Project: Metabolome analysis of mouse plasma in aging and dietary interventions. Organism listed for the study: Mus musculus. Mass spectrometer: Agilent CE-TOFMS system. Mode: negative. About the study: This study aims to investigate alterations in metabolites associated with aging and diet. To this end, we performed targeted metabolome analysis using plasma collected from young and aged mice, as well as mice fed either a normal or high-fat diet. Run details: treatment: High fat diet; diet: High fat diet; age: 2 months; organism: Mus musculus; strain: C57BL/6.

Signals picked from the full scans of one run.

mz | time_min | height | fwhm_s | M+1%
92.133 | 21.11 | 1.1e4 | 25 | -
307.119 | 21.11 | 4.3e3 | 19 | -
120.715 | 21.11 | 3.0e3 | 10 | -
121.176 | 21.11 | 2.5e3 | 7 | -
118.933 | 21.13 | 1.7e3 | 5 | -
77.993 | 21.14 | 3.8e3 | 12 | -
60.795 | 21.15 | 3.0e3 | 3 | -
59.923 | 21.16 | 7.5e3 | 7 | -
144.991 | 21.16 | 2.7e3 | 41 | -
61.327 | 21.16 | 1.9e3 | 7 | -
60.184 | 21.17 | 6.8e3 | 14 | -
121.330 | 21.18 | 2.0e3 | 7 | -
106.025 | 21.18 | 1.7e3 | 7 | -
60.691 | 21.21 | 3.1e3 | 7 | -
61.628 | 21.21 | 1.6e3 | 7 | -
121.143 | 21.24 | 2.8e3 | 5 | -
137.048 | 21.24 | 1.9e3 | 6 | -
150.043 | 21.25 | 1.5e3 | 61 | -
121.663 | 21.26 | 1.6e3 | 6 | -
60.166 | 21.28 | 6.7e3 | 13 | -
58.732 | 21.28 | 4.1e3 | 5 | -
60.501 | 21.28 | 4.0e3 | 8 | -
61.341 | 21.29 | 2.1e3 | 5 | -
61.222 | 21.30 | 2.2e3 | 6 | -
61.254 | 21.30 | 2.1e3 | 7 | -
61.582 | 21.30 | 1.5e3 | 6 | -
59.932 | 21.32 | 7.6e3 | 5 | -
58.546 | 21.32 | 3.3e3 | 7 | -
94.992 | 21.32 | 1.8e3 | 65 | -
152.059 | 21.32 | 1.6e3 | 245 | -
60.093 | 21.33 | 9.8e3 | 16 | -
60.881 | 21.33 | 2.7e3 | 20 | -
61.300 | 21.33 | 2.0e3 | 5 | -
137.048 | 21.33 | 1.9e3 | 26 | -
61.802 | 21.34 | 1.5e3 | 5 | -
58.888 | 21.36 | 4.0e3 | 3 | -
61.154 | 21.36 | 2.6e3 | 6 | -
118.603 | 21.36 | 1.8e3 | 5 | -
118.565 | 21.36 | 1.7e3 | 3 | -
60.130 | 21.38 | 8.6e3 | 5 | -
